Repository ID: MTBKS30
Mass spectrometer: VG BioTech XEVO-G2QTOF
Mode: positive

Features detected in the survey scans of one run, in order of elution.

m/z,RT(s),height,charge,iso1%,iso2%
1123.478,334,7.6e2,-,-,-
423.286,334,6.6e2,-,-,-
1205.442,334,6.5e2,-,-,-
487.262,334,9.4e2,-,-,-
301.220,334,6.1e2,-,-,-
233.190,334,5.9e2,-,-,-
431.217,334,9.3e2,-,-,-
566.199,334,5.0e2,-,-,-
553.298,334,5.6e2,-,-,-
529.181,334,5.2e2,-,-,-
469.246,334,6.1e2,-,-,-
281.153,334,5.0e2,-,-,-
1086.497,334,7.5e2,-,-,-
1104.523,334,6.0e2,-,-,-
526.273,335,1.2e3,-,-,-
203.181,335,6.2e2,-,-,-
618.256,335,5.8e2,-,-,-
423.292,335,7.2e2,-,-,-
505.268,335,6.8e2,-,-,-
441.303,335,9.5e2,-,-,-
339.106,335,5.0e2,-,-,-
469.253,335,8.6e2,1,23,-
586.219,335,5.1e2,-,-,-
317.173,335,8.4e2,-,-,-
201.163,335,6.1e2,-,-,-
574.275,335,5.1e2,-,-,-
451.241,335,7.1e2,-,-,-
1103.468,336,6.3e2,-,-,-
339.110,336,6.6e2,-,-,-
1204.482,336,6.6e2,-,-,-
643.260,336,5.5e2,-,-,-
524.262,336,1.5e3,-,-,-
548.208,336,5.2e2,-,-,-
526.276,336,1.1e3,-,-,-
177.054,336,1.6e3,1,15,-
339.107,336,9.5e2,-,-,-
431.214,336,5.1e2,-,-,-
709.308,337,1.5e3,1,36,27
301.215,337,1.1e3,-,-,-
644.273,337,5.0e2,-,-,-
469.258,337,7.0e2,-,-,-
710.329,337,5.1e2,-,-,-
191.142,337,5.0e2,-,-,-
483.316,337,1.2e3,-,-,-
449.227,337,8.8e2,-,-,-
643.263,337,1.0e3,-,-,-
443.307,337,5.2e2,-,-,-
504.272,338,5.5e2,-,-,-
449.236,338,9.0e2,1,28,-
249.186,338,6.8e2,-,-,-
1202.480,338,6.5e2,-,-,-
574.283,338,1.4e3,-,-,-
551.230,338,1.0e3,-,-,-
486.261,338,5.8e2,-,-,-
465.302,338,5.2e2,-,-,-
553.177,339,8.0e2,-,-,-
303.231,339,5.6e2,-,-,-
203.179,339,1.6e3,-,-,-
625.244,339,8.7e2,-,-,-
551.283,339,7.5e2,-,-,-
175.147,339,5.7e2,-,-,-
305.250,339,5.4e2,-,-,-
909.437,339,6.6e2,-,-,-
442.313,339,5.2e2,-,-,-
501.322,339,1.1e3,-,-,-
492.243,339,7.1e2,-,-,-
367.125,339,7.1e2,-,-,-
891.435,339,5.3e2,-,-,-
313.092,339,5.2e2,-,-,-
406.282,339,1.5e3,-,-,-
633.326,339,8.9e2,1,35,-
373.110,339,5.4e2,-,-,-
1013.513,339,5.0e2,-,-,-
1072.499,339,1.4e3,-,-,-
571.194,339,1.1e3,-,-,-
301.220,339,6.8e2,-,-,-
233.191,339,6.1e2,-,-,-
471.275,339,5.6e2,-,-,-
269.226,339,9.2e2,-,-,-
594.241,339,6.9e2,-,-,-
221.189,339,6.2e2,-,-,-
584.232,339,8.0e2,-,-,-
687.371,339,7.9e2,1,40,-
548.259,339,6.0e2,-,-,-
215.179,339,5.5e2,-,-,-
287.237,340,1.3e3,-,-,-
1073.496,340,8.0e2,-,-,-
387.270,340,5.2e2,-,-,-
109.028,340,9.2e2,-,-,-
233.189,340,6.2e2,-,-,-
571.186,340,1.2e3,-,-,-
169.049,340,8.9e2,-,-,-
145.049,340,6.2e2,-,-,-
625.256,340,1.2e3,-,-,-
867.441,340,7.1e2,-,-,-
389.285,340,5.5e2,-,-,-
687.382,340,6.8e2,-,-,-
373.113,340,5.8e2,-,-,-
1013.496,340,5.0e2,-,-,-
594.320,340,9.2e2,-,-,-
595.314,340,6.1e2,-,-,-
1073.517,340,1.4e3,1,51,-
444.318,340,1.2e3,1,18,-
576.298,340,7.6e2,1,48,-
655.266,340,8.1e2,1,59,-
501.331,340,5.2e2,-,-,-
594.310,341,1.4e3,-,-,-
367.122,341,7.0e2,-,-,-
526.273,341,6.3e2,-,-,-
709.306,341,6.0e2,-,-,-
535.217,341,6.0e2,-,-,-
963.355,341,6.0e2,-,-,-
576.301,341,5.7e2,1,60,-
391.116,341,1.0e3,-,-,-
407.256,341,6.8e2,-,-,-
259.206,341,6.1e2,-,-,-
587.340,341,5.6e2,-,-,-
1031.500,341,5.1e2,-,-,-
524.262,341,1.1e3,-,-,-
647.372,341,5.7e2,-,-,-
293.211,341,5.0e2,-,-,-
571.197,341,8.3e2,-,-,-
534.224,341,1.6e3,-,-,-
435.253,341,1.3e3,-,-,-
1103.469,341,6.9e2,1,72,-
595.255,341,5.8e2,-,-,-
549.274,341,5.6e2,-,-,-
989.512,341,5.5e2,-,-,-
583.213,341,7.4e2,-,-,-
287.236,341,7.3e2,1,24,-
1237.563,341,6.7e2,-,-,-
1235.605,342,9.2e2,-,-,-
467.317,342,8.7e2,-,-,-
595.306,342,5.8e2,-,-,-
535.227,342,7.1e2,-,-,-
629.371,342,5.4e2,-,-,-
1103.496,342,7.3e2,-,-,-
468.244,342,5.3e2,-,-,-
809.420,342,6.6e2,1,43,-
111.020,342,5.5e2,-,-,-
827.440,342,9.1e2,-,-,-
1270.620,342,5.7e2,-,-,-
541.217,342,5.2e2,-,-,-
365.139,342,5.0e2,-,-,-
988.519,342,5.5e2,-,-,-
647.369,342,5.6e2,-,-,-
535.236,342,5.2e2,-,-,-
969.508,342,7.9e2,-,-,-
546.306,342,5.3e2,-,-,-
987.511,343,7.5e2,-,-,-
259.203,343,5.2e2,-,-,-
809.445,343,5.1e2,-,-,-
317.175,343,8.7e2,-,-,-
524.257,343,7.9e2,-,-,-
1271.665,343,7.3e2,-,-,-
851.450,343,5.6e2,-,-,-
483.314,343,5.2e2,-,-,-
281.154,343,7.9e2,-,-,-
654.328,343,6.3e2,-,-,-
329.249,343,5.6e2,-,-,-
1252.627,343,1.2e3,1,58,-
1008.545,343,8.5e2,-,-,-
587.337,343,6.9e2,-,-,-
281.227,343,6.2e2,-,-,-
647.390,343,6.0e2,-,-,-
487.261,343,1.1e3,-,-,-
989.525,343,1.1e3,1,82,-
408.291,343,6.8e2,-,-,-
1253.611,343,6.7e2,-,-,-
237.164,343,6.2e2,-,-,-
520.339,343,5.3e2,-,-,-
520.290,343,1.6e3,1,30,-
171.101,343,1.2e3,-,-,-
273.221,343,1.2e3,-,-,-
251.179,343,1.1e3,-,-,-
187.096,343,7.7e2,-,-,-
552.284,343,5.6e2,-,-,-
502.333,343,5.3e2,-,-,-
253.196,345,1.2e3,-,-,-
426.305,345,4.9e2,-,-,-
653.334,345,1.4e3,1,39,-
635.325,345,6.3e2,1,37,-
1351.607,345,5.2e2,-,-,-
826.421,345,5.2e2,-,-,-
805.344,345,1.5e3,1,39,-
519.331,345,1.1e3,-,-,-
285.222,345,6.7e2,-,-,-
828.444,345,6.2e2,-,-,-
551.285,345,1.2e3,-,-,-
469.260,345,8.3e2,-,-,-
207.065,345,7.6e2,-,-,-
828.430,345,5.2e2,-,-,-
812.433,345,7.8e2,1,66,-
1269.667,345,5.7e2,-,-,-
769.384,345,1.2e3,-,-,-
451.248,345,9.2e2,-,-,-
290.085,345,6.8e2,-,-,-
303.231,346,9.4e2,-,-,-
827.430,346,5.5e2,-,-,-
158.960,346,5.7e2,-,-,-
